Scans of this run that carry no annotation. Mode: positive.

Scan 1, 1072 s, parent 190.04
• 190.08 100
• 190.03 100
• 148.95 44
• 65.01 58

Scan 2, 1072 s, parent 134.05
• 134.04 60
• 92.86 25
• 64.90 100
• 57.91 30

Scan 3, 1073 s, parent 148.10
• 148.04 25
• 148.02 74
• 132.01 47
• 120.03 100
• 93.02 39
• 77.00 36
• 61.89 80

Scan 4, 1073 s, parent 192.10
• 91.01 95
• 77.00 87
• 56.91 100

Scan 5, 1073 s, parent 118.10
• 118.03 17
• 76.89 22
• 72.90 9
• 59.90 46
• 59.04 8
• 58.04 100

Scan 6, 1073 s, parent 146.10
• 146.00 30
• 100.91 62
• 60.91 48
• 60.90 29
• 59.90 100
• 55.91 28

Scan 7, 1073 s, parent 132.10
• 62.90 100
• 59.90 12

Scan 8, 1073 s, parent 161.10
• 161.04 42
• 146.02 100
• 115.01 35
• 84.92 10

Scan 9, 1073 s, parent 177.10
• 148.96 100
• 135.87 76
• 107.04 51
• 94.85 32
• 91.01 47
• 77.00 43
• 65.01 92
• 55.91 25
• 51.00 12

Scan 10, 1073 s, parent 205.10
• 148.96 100

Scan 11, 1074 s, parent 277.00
• 277.05 17
• 277.04 25
• 276.98 100
• 56.94 30

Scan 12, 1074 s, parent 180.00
• 165.01 100

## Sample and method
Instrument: ABI Sciex 5600 TripleTOF
Material: tryptophan metabolite calibration standards
Run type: standard
Method: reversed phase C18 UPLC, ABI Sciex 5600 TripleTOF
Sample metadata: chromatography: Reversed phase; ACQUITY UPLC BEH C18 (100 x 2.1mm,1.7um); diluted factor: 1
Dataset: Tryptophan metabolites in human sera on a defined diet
